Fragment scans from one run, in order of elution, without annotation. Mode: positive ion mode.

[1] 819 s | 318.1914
97.0476 <13>; 99.0168 <17>; 101.0946 <5>; 109.1308 <5>; 113.0830 <8>; 115.0999 <6>; 123.0859 <5>; 127.0439 <5>
155.1103 <5>; 157.0443 <35>; 169.0871 <10>; 183.1174 <4>; 243.1110 <4>; 283.1589 <9>; 300.2400 <13>; 301.1485 <100>

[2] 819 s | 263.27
104.9923 <8>; 132.1384 <100>; 245.1532 <4>

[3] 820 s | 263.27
132.0817 <100>; 245.1727 <20>

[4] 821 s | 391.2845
97.0451 <11>; 99.0479 <18>; 113.0648 <44>; 148.9909 <100>; 149.9885 <49>; 157.1126 <18>; 167.0560 <24>; 261.2337 <10>
262.1184 <19>; 279.1340 <44>; 280.2163 <86>; 329.2831 <9>; 333.1071 <8>; 356.2408 <7>; 357.2250 <23>; 373.4049 <13>
374.3527 <58>; 375.2012 <62>

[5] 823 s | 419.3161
71.0403 <8>; 85.0839 <24>; 127.1008 <70>; 141.1205 <6>; 148.9912 <11>; 261.0895 <10>; 275.1041 <100>; 289.0527 <13>
293.1490 <26>; 331.2521 <4>; 359.1311 <9>; 361.2045 <5>; 363.1695 <7>; 383.2647 <5>; 401.2721 <35>; 402.2452 <10>

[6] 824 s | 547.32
255.1774 <7>; 269.2047 <6>; 415.2523 <6>; 417.2032 <27>; 433.2491 <8>; 459.3583 <12>; 470.2147 <7>; 473.3299 <10>
485.5092 <8>; 487.1752 <28>; 489.3980 <14>; 501.3461 <8>; 503.2643 <7>; 512.1454 <14>; 529.3259 <100>; 530.3102 <64>
536.2095 <7>; 538.9619 <7>

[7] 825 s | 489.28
317.1841 <14>; 331.1253 <9>; 359.2432 <15>; 377.1243 <26>; 385.2200 <7>; 401.3035 <12>; 413.2915 <7>; 415.2662 <7>
429.0570 <26>; 431.0987 <21>; 443.2682 <13>; 445.2654 <16>; 453.4632 <17>; 454.3573 <13>; 470.7068 <19>; 471.3534 <100>
472.2491 <61>; 480.7595 <56>

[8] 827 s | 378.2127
85.0828 <23>; 95.1121 <23>; 97.1209 <50>; 99.0336 <68>; 111.1023 <27>; 112.9641 <42>; 115.1131 <62>; 155.1249 <23>
157.1042 <40>; 248.1091 <40>; 304.1536 <13>; 315.3054 <17>; 318.1122 <34>; 342.2617 <17>; 343.1602 <28>; 359.6987 <34>
360.3481 <86>; 361.2171 <100>

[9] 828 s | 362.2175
97.1341 <11>; 99.0639 <23>; 111.0996 <8>; 113.1476 <17>; 115.1349 <5>; 141.1585 <4>; 157.0790 <18>; 181.2139 <5>
295.2330 <5>; 302.1748 <9>; 305.1588 <4>; 327.2915 <16>; 344.3418 <28>; 345.1942 <100>

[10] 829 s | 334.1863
99.1066 <20>; 109.1481 <17>; 111.1109 <18>; 115.1264 <14>; 127.1321 <9>; 157.0769 <20>; 167.1167 <28>; 169.2074 <22>
171.1108 <42>; 215.1908 <19>; 225.1809 <9>; 257.2218 <10>; 274.2389 <12>; 292.2296 <10>; 298.1873 <9>; 299.1846 <21>
316.1898 <71>; 317.1714 <100>

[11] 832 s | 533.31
123.1394 <7>; 255.1876 <7>; 311.1684 <6>; 317.2195 <6>; 345.3857 <6>; 403.2754 <23>; 419.1618 <6>; 445.3963 <12>
457.3943 <12>; 459.2594 <10>; 473.3264 <33>; 475.1777 <33>; 489.2298 <9>; 497.3325 <12>; 498.3578 <15>; 515.3156 <100>
516.2894 <39>; 524.8708 <53>

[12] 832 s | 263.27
104.9923 <7>; 132.1384 <100>; 245.1538 <5>

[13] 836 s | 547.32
245.1826 <8>; 403.1124 <7>; 417.3040 <31>; 433.2913 <7>; 447.2924 <6>; 459.2732 <16>; 473.3484 <9>; 485.4587 <7>
487.2866 <23>; 489.4220 <22>; 501.4515 <9>; 503.3981 <10>; 511.4247 <17>; 512.3332 <19>; 528.6542 <18>; 529.3887 <100>
530.3011 <70>; 538.7435 <7>

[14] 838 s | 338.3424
212.2049 <4>; 226.2261 <5>; 240.2286 <5>; 254.3024 <4>; 303.3133 <51>; 320.3157 <6>; 321.3437 <100>

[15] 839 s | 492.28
111.1086 <19>; 113.0418 <15>; 115.0235 <15>; 123.1317 <26>; 157.0985 <29>; 248.2110 <21>; 270.2474 <37>; 362.1710 <53>
404.3748 <14>; 432.4216 <25>; 447.3456 <20>; 448.4829 <17>; 456.5215 <14>; 457.3341 <41>; 473.6643 <36>; 474.4030 <98>
475.3104 <100>; 483.6851 <38>

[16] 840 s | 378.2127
97.1217 <20>; 99.0203 <44>; 101.1013 <10>; 111.1368 <13>; 113.1035 <24>; 115.1561 <23>; 123.1306 <18>; 141.1471 <12>
142.1407 <11>; 143.0353 <9>; 157.0928 <27>; 248.1301 <32>; 290.1258 <10>; 318.2022 <16>; 342.1859 <9>; 360.2660 <86>
361.1536 <51>; 378.2090 <100>

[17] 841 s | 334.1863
97.1214 <46>; 99.0459 <21>; 101.0643 <26>; 113.1402 <26>; 115.1055 <24>; 123.1480 <19>; 149.1580 <35>; 157.0625 <21>
167.2174 <24>; 169.0624 <20>; 171.1800 <51>; 203.1312 <11>; 215.1293 <12>; 267.1685 <11>; 274.1362 <16>; 288.8976 <11>
299.2111 <34>; 317.1640 <100>

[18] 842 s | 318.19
95.1152 <5>; 97.0239 <11>; 99.0445 <26>; 101.1178 <6>; 109.1282 <7>; 110.9967 <4>; 113.0557 <10>; 115.0726 <8>
127.1139 <4>; 155.0880 <4>; 157.0442 <39>; 169.0992 <9>; 203.0991 <4>; 243.2159 <6>; 283.0968 <10>; 300.3360 <12>
301.1284 <100>

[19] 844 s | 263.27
104.9923 <7>; 132.1384 <100>; 245.1533 <5>

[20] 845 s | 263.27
132.1681 <100>; 245.1928 <19>

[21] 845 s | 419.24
109.1004 <7>; 121.0584 <5>; 123.0800 <8>; 124.9521 <6>; 137.1330 <6>; 149.0235 <100>; 240.9830 <6>; 289.3609 <5>
307.1066 <7>; 360.8399 <38>; 363.1660 <6>

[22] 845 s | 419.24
71.0689 <5>; 127.1163 <70>; 141.1517 <4>; 148.9871 <17>; 251.2304 <5>; 261.2294 <9>; 273.7315 <5>; 275.0925 <100>
289.0779 <10>; 293.1276 <26>; 331.2751 <9>; 359.1826 <14>; 361.2008 <8>; 363.1453 <11>; 373.3672 <5>; 384.3289 <6>
401.3024 <58>; 402.2899 <20>

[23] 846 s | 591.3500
331.3000 <8>; 403.3295 <8>; 419.3221 <12>; 461.2948 <30>; 477.2955 <9>; 503.3123 <18>; 515.1937 <12>; 529.4188 <12>
531.1653 <40>; 533.2580 <27>; 545.5005 <17>; 546.9963 <10>; 555.2603 <10>; 556.3461 <9>; 572.3526 <11>; 573.4217 <100>
574.3919 <69>; 582.7361 <9>

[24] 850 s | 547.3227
305.1365 <8>; 331.2437 <6>; 417.3176 <25>; 433.1938 <6>; 435.4151 <6>; 447.3383 <6>; 459.3579 <17>; 473.2801 <5>
485.3501 <7>; 487.1456 <18>; 489.2209 <22>; 501.4535 <9>; 503.2207 <10>; 511.3658 <10>; 512.3795 <10>; 529.2723 <100>
530.2927 <63>; 538.6462 <11>

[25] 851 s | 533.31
289.2542 <6>; 345.2524 <8>; 373.3307 <6>; 403.2192 <14>; 419.3173 <9>; 433.3871 <6>; 445.3391 <19>; 459.2954 <8>
473.2334 <28>; 475.2195 <24>; 487.4483 <8>; 489.4236 <8>; 497.3481 <9>; 498.3296 <9>; 515.3259 <100>; 516.2783 <39>
522.1187 <6>; 524.9829 <47>

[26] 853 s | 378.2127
95.0746 <27>; 97.0820 <36>; 99.0077 <64>; 101.0843 <30>; 111.1464 <25>; 113.0521 <35>; 115.0655 <42>; 123.1013 <33>
141.0504 <36>; 156.9728 <23>; 248.0692 <36>; 318.2293 <15>; 342.3599 <15>; 343.1711 <28>; 359.3845 <15>; 360.2293 <100>
361.1372 <90>; 369.6753 <15>

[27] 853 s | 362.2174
95.1329 <5>; 99.1040 <23>; 111.1398 <5>; 113.0903 <20>; 115.0702 <7>; 123.1055 <13>; 157.1854 <8>; 181.1604 <8>
215.1862 <5>; 232.1930 <8>; 285.0529 <5>; 295.2132 <5>; 302.1085 <8>; 303.1606 <5>; 326.2704 <6>; 327.1782 <10>
344.3897 <37>; 345.2402 <100>

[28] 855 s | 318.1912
97.1057 <16>; 99.0514 <21>; 101.0745 <6>; 109.1220 <7>; 111.0624 <5>; 113.1092 <9>; 123.0676 <5>; 125.1264 <5>
127.0843 <5>; 141.0851 <4>; 155.1828 <4>; 157.0230 <37>; 165.1601 <5>; 169.1870 <9>; 183.1815 <4>; 243.1235 <9>
283.1848 <11>; 301.1873 <100>

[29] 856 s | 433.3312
85.1004 <51>; 127.1096 <96>; 141.1264 <100>; 148.9921 <9>; 275.1491 <73>; 288.2538 <6>; 289.1625 <78>; 293.1738 <53>
307.2394 <43>; 320.8863 <6>; 373.2164 <10>; 375.2709 <11>; 387.3541 <6>; 397.2897 <7>; 414.7737 <6>; 415.4216 <47>
416.3471 <46>; 433.3260 <86>

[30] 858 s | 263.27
104.9923 <7>; 132.1385 <100>; 245.1539 <6>

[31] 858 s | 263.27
132.1337 <100>; 245.1780 <20>

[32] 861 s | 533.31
345.2183 <11>; 347.3579 <9>; 363.3126 <8>; 403.2924 <25>; 445.3521 <13>; 457.3131 <11>; 459.2039 <8>; 471.3401 <8>
473.3300 <30>; 475.2051 <28>; 487.3463 <9>; 489.3054 <21>; 497.5153 <11>; 498.2973 <13>; 514.7032 <13>; 515.3572 <100>
516.2639 <44>; 524.8450 <59>

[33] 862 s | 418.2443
85.1043 <18>; 113.1399 <7>; 127.0968 <67>; 141.0302 <8>; 149.0782 <25>; 261.1130 <6>; 265.0517 <6>; 275.0748 <100>
289.1396 <7>; 293.2372 <26>; 331.3453 <6>; 359.2579 <18>; 361.2654 <9>; 363.2307 <14>; 373.3296 <6>; 383.2931 <9>
401.1852 <82>; 402.2814 <27>

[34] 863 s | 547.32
305.1833 <5>; 343.3088 <5>; 359.1792 <5>; 361.2314 <6>; 375.0826 <5>; 401.3309 <6>; 417.2094 <20>; 459.3344 <15>
473.3694 <4>; 485.2931 <7>; 487.2691 <25>; 489.2811 <17>; 502.7058 <7>; 511.2631 <12>; 512.3962 <16>; 529.3286 <100>
530.3303 <57>; 538.7047 <10>

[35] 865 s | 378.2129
97.0059 <66>; 99.0966 <88>; 101.0852 <44>; 111.0610 <38>; 113.0338 <59>; 115.1089 <53>; 141.1718 <38>; 151.1764 <16>
155.1788 <16>; 157.1263 <35>; 248.1565 <65>; 318.2603 <24>; 319.2098 <16>; 320.1729 <16>; 342.3021 <27>; 343.2348 <18>
360.2645 <94>; 361.1957 <100>

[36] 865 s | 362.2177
97.1281 <18>; 99.0345 <24>; 101.0816 <15>; 111.1479 <11>; 113.0785 <17>; 123.1286 <10>; 141.1326 <6>; 157.0929 <15>
181.1983 <6>; 232.2198 <7>; 260.0743 <6>; 285.2731 <8>; 302.2721 <10>; 317.1917 <6>; 326.1860 <8>; 327.2193 <16>
344.3128 <42>; 345.2690 <100>

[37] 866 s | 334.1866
99.1377 <21>; 100.9796 <30>; 109.1168 <16>; 113.0941 <20>; 115.0261 <15>; 123.1288 <16>; 141.1784 <13>; 149.1143 <17>
155.1165 <12>; 157.1330 <31>; 167.0532 <22>; 169.1534 <34>; 171.1257 <34>; 215.1167 <24>; 274.1582 <20>; 299.2122 <13>
316.2473 <68>; 317.2408 <100>

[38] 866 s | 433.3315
85.1118 <45>; 99.1101 <21>; 127.1373 <70>; 141.1095 <81>; 149.0424 <8>; 166.9997 <4>; 275.1001 <100>; 289.0978 <89>
293.1554 <33>; 307.1694 <23>; 319.1650 <4>; 321.0859 <5>; 373.1270 <9>; 375.2863 <5>; 397.2915 <5>; 398.2245 <5>
415.2825 <36>; 416.2899 <28>

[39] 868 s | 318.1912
95.1273 <5>; 97.0686 <15>; 99.0511 <17>; 101.0892 <7>; 109.0819 <6>; 111.1348 <5>; 113.0630 <8>; 115.0604 <7>
123.0633 <5>; 125.0499 <5>; 127.0532 <6>; 155.1057 <5>; 157.0524 <35>; 168.9841 <8>; 243.0474 <5>; 283.1296 <11>
300.2949 <15>; 301.1032 <100>

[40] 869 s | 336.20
97.1355 <6>; 99.0791 <3>; 111.1030 <3>; 113.0794 <5>; 131.0851 <3>; 141.1090 <3>; 164.1936 <5>; 248.2425 <4>
276.2887 <11>; 278.0873 <7>; 290.2525 <5>; 294.3254 <3>; 300.3060 <6>; 301.1930 <5>; 308.2378 <4>; 318.2614 <57>
319.2937 <31>; 336.2033 <100>

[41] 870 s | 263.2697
104.9924 <7>; 132.1386 <100>

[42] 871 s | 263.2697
132.1432 <100>; 245.1270 <19>

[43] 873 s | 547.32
245.2292 <6>; 303.2493 <6>; 347.1450 <7>; 387.1540 <7>; 417.2284 <23>; 447.1298 <8>; 459.1856 <10>; 471.3081 <6>
473.4204 <6>; 487.2497 <27>; 489.2874 <15>; 501.4008 <6>; 503.2896 <10>; 511.7041 <13>; 512.3725 <9>; 528.5249 <13>
529.4280 <100>; 530.3444 <54>

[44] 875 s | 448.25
99.0181 <27>; 109.1047 <13>; 113.0395 <16>; 115.0724 <17>; 123.1071 <21>; 141.0650 <63>; 142.1063 <22>; 157.0888 <18>
169.0453 <28>; 289.2055 <20>; 290.0993 <45>; 307.2543 <14>; 308.2380 <25>; 318.1733 <46>; 412.2593 <13>; 413.2835 <36>
430.3780 <58>; 431.1974 <100>

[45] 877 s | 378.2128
95.1287 <16>; 97.0911 <52>; 99.0235 <90>; 101.1152 <39>; 111.0476 <28>; 113.0813 <41>; 123.1289 <24>; 141.0999 <41>
153.1750 <11>; 157.1028 <50>; 171.1727 <17>; 206.1973 <14>; 231.1721 <18>; 248.2526 <48>; 318.1574 <21>; 320.3418 <15>
360.2302 <100>; 361.2065 <73>

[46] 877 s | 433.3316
99.0871 <24>; 127.0958 <76>; 141.1160 <76>; 149.1078 <7>; 275.1171 <86>; 289.1115 <100>; 293.1802 <29>; 307.2269 <21>
375.3579 <5>; 387.3730 <4>; 397.3404 <4>; 415.3524 <29>; 416.2639 <29>

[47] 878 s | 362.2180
99.1123 <21>; 101.0950 <15>; 113.0437 <15>; 115.1075 <7>; 157.1220 <11>; 169.0828 <5>; 171.1909 <5>; 215.1346 <7>
232.2231 <6>; 245.1663 <4>; 260.2955 <6>; 299.1941 <6>; 302.3059 <8>; 320.2744 <6>; 327.3054 <7>; 343.6702 <5>
344.4078 <42>; 345.1851 <100>

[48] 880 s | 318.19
97.0494 <12>; 99.1199 <21>; 101.1046 <6>; 109.1480 <7>; 111.1091 <6>; 113.1124 <8>; 115.0574 <6>; 123.1637 <5>
125.0438 <5>; 127.1223 <7>; 155.1466 <5>; 157.0158 <37>; 165.1316 <5>; 169.0663 <10>; 243.2008 <10>; 283.1833 <13>
300.2101 <12>; 301.1605 <100>

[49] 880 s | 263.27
104.9923 <6>; 132.1384 <100>; 245.1535 <5>

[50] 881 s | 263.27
132.1611 <100>; 245.1910 <18>

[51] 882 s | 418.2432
99.0904 <5>; 127.0574 <55>; 141.1314 <6>; 149.0134 <21>; 261.1247 <9>; 275.1336 <100>; 289.2202 <12>; 293.2274 <22>
305.2107 <9>; 331.1422 <9>; 345.1653 <6>; 359.2531 <17>; 361.1616 <9>; 363.2310 <19>; 383.1919 <12>; 384.2417 <8>
401.3340 <90>; 402.2151 <27>

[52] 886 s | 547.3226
303.3534 <7>; 319.3090 <8>; 343.2697 <10>; 417.2795 <31>; 459.3547 <15>; 473.3335 <7>; 485.4573 <8>; 486.6699 <7>
487.5249 <24>; 489.3052 <23>; 501.4340 <10>; 503.3854 <7>; 511.3272 <15>; 512.4569 <9>; 528.5970 <19>; 529.4464 <100>
530.3520 <70>; 538.5975 <9>

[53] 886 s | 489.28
317.1247 <18>; 327.3628 <9>; 328.3017 <15>; 359.2739 <12>; 377.0892 <18>; 387.3151 <6>; 389.3383 <7>; 401.2831 <15>
415.2194 <9>; 429.1621 <13>; 431.3328 <17>; 443.4252 <8>; 445.2965 <7>; 453.2637 <9>; 454.3136 <10>; 471.3195 <100>
472.3491 <45>; 480.8052 <63>

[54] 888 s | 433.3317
99.1196 <17>; 127.0997 <57>; 141.1221 <68>; 149.0744 <12>; 275.1247 <100>; 289.1329 <100>; 293.1577 <18>; 307.1786 <19>
373.2846 <6>; 397.2668 <5>; 398.1972 <4>; 415.3473 <23>; 416.2449 <27>

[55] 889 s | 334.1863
99.1215 <34>; 101.1271 <42>; 111.0925 <22>; 113.1294 <28>; 115.0898 <25>; 125.1262 <13>; 139.1666 <11>; 141.1627 <13>
148.9597 <27>; 157.1689 <17>; 167.1256 <17>; 169.1153 <24>; 171.1269 <37>; 215.0526 <14>; 276.1087 <12>; 299.0304 <27>
316.2784 <89>; 317.1814 <100>

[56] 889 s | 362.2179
97.0674 <13>; 99.0827 <18>; 101.0515 <10>; 111.1084 <11>; 113.0952 <17>; 114.9780 <10>; 123.1011 <13>; 125.1572 <4>
141.0960 <7>; 157.1836 <16>; 191.1295 <5>; 243.1633 <4>; 287.0442 <4>; 302.1494 <5>; 326.8196 <7>; 344.3086 <30>
345.1383 <100>

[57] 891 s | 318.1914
97.0655 <12>; 99.0448 <18>; 101.0734 <6>; 109.0747 <5>; 111.1459 <5>; 113.0409 <8>; 115.1402 <5>; 123.0618 <6>
126.9398 <5>; 157.0576 <34>; 165.0791 <5>; 169.0453 <6>; 183.1530 <5>; 243.0051 <7>; 283.0990 <10>; 300.1686 <12>
301.1563 <100>

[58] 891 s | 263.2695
104.9923 <6>; 132.1384 <100>; 245.1537 <4>

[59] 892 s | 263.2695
132.1061 <100>; 245.1241 <18>

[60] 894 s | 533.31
343.2169 <12>; 401.3108 <10>; 403.2890 <25>; 433.3556 <9>; 445.3498 <17>; 456.3117 <8>; 457.3817 <10>; 459.2533 <10>
473.1995 <44>; 475.3596 <28>; 489.1400 <9>; 497.3019 <16>; 498.2849 <13>; 514.7879 <13>; 515.4232 <100>; 516.3509 <47>
521.8749 <9>; 524.8519 <77>

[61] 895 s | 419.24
71.0992 <10>; 123.1115 <7>; 148.9862 <27>; 195.2367 <12>; 233.1837 <6>; 261.2484 <7>; 275.2243 <83>; 289.2054 <14>
293.2127 <29>; 331.2682 <8>; 359.3026 <24>; 361.0647 <15>; 363.2948 <25>; 375.2702 <7>; 383.3018 <16>; 384.2600 <8>
401.2629 <100>; 402.2243 <32>

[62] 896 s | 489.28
317.1485 <11>; 327.3086 <6>; 328.3848 <12>; 359.2233 <15>; 377.2068 <27>; 389.2780 <8>; 401.1600 <20>; 415.3455 <7>
427.4465 <8>; 429.3229 <20>; 431.1475 <23>; 443.4757 <7>; 445.1750 <11>; 454.4120 <11>; 471.2745 <100>; 472.2471 <46>
478.0779 <8>; 480.8842 <55>

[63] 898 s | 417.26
123.1201 <7>; 269.1673 <7>; 283.1924 <13>; 284.2959 <8>; 297.2035 <17>; 298.2556 <11>; 329.1702 <19>; 343.1800 <8>
357.1663 <18>; 359.0172 <16>; 371.2361 <8>; 373.0966 <7>; 375.2184 <8>; 381.2804 <14>; 382.2267 <12>; 389.3018 <9>
399.2077 <100>; 400.2404 <61>

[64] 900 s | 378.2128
92.9199 <8>; 94.9913 <11>; 97.0971 <37>; 113.0237 <27>; 115.1245 <33>; 119.1382 <7>; 123.1323 <20>; 141.0819 <13>
157.1329 <31>; 248.2032 <18>; 318.1792 <20>; 320.1960 <9>; 321.1985 <7>; 327.0932 <8>; 341.9869 <6>; 343.2259 <13>
360.2526 <100>; 361.3220 <46>

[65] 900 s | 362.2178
111.1185 <8>; 113.1423 <12>; 123.1618 <9>; 132.1648 <5>; 141.1242 <4>; 157.0686 <13>; 181.2232 <6>; 232.1626 <10>
271.3317 <5>; 295.1502 <4>; 302.2296 <9>; 303.2228 <5>; 326.1875 <5>; 327.1445 <13>; 344.3934 <43>; 345.2229 <100>

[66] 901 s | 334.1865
97.0576 <31>; 99.0561 <38>; 101.1084 <34>; 109.1233 <16>; 113.1416 <24>; 115.1217 <50>; 123.1407 <29>; 149.0528 <21>
157.1681 <35>; 169.2048 <33>; 171.1822 <22>; 204.1907 <17>; 215.1708 <24>; 274.2281 <18>; 299.2722 <20>; 306.2082 <19>
316.2807 <72>; 317.1949 <100>

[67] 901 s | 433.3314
85.0869 <31>; 99.0821 <16>; 127.0843 <53>; 141.0991 <61>; 148.9532 <17>; 275.0996 <100>; 289.0745 <97>; 293.1455 <17>
307.1609 <19>; 373.2273 <7>; 375.2084 <5>; 415.2863 <39>; 416.2320 <31>

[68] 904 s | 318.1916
97.0362 <14>; 99.0444 <22>; 101.0575 <6>; 109.0675 <8>; 111.0950 <4>; 113.0376 <8>; 115.1186 <9>; 123.1097 <5>
125.0832 <5>; 127.0573 <6>; 157.0312 <35>; 165.0648 <4>; 169.1891 <10>; 183.1068 <4>; 243.0722 <7>; 283.1059 <11>
301.1614 <100>

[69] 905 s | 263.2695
104.9923 <6>; 132.1385 <100>; 245.1539 <5>

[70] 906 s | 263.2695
132.1185 <100>; 245.1967 <18>

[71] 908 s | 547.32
303.1019 <8>; 327.1929 <7>; 345.1521 <8>; 347.1911 <8>; 357.2242 <8>; 417.1781 <31>; 459.3341 <19>; 473.3750 <9>
485.2613 <9>; 487.3217 <29>; 489.2190 <26>; 502.9348 <13>; 511.3707 <19>; 512.3691 <17>; 528.5641 <18>; 529.3864 <100>
530.2481 <67>; 538.5764 <10>

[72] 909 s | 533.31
255.1296 <8>; 343.2336 <11>; 403.2428 <26>; 433.1876 <10>; 445.2689 <15>; 457.3461 <8>; 459.3835 <9>; 473.2580 <34>
475.2437 <25>; 477.3577 <8>; 487.3429 <8>; 488.9106 <8>; 497.3027 <16>; 498.3144 <13>; 515.2517 <100>; 516.2993 <35>
521.6735 <8>; 524.8379 <57>

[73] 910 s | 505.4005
319.2330 <6>; 331.1999 <5>; 375.2850 <10>; 391.3907 <7>; 401.2813 <5>; 417.3506 <15>; 431.4060 <5>; 443.4713 <8>
445.4112 <18>; 446.1665 <5>; 447.3700 <20>; 459.4336 <11>; 461.3587 <6>; 469.3883 <8>; 470.3626 <9>; 487.4033 <100>
488.3555 <24>; 497.1993 <13>

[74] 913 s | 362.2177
97.0833 <11>; 99.0356 <19>; 101.1188 <12>; 113.0923 <7>; 115.0987 <10>; 123.0277 <10>; 132.1440 <4>; 141.1172 <5>
157.1147 <14>; 179.0734 <4>; 180.9174 <6>; 215.1624 <7>; 302.0910 <10>; 302.9203 <6>; 311.2672 <4>; 327.2594 <10>
344.2946 <30>; 345.1624 <100>

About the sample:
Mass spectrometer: LTQ Velos ETD
Run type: blank
Method: LC-MS/MS lipidomics, positive mode
Data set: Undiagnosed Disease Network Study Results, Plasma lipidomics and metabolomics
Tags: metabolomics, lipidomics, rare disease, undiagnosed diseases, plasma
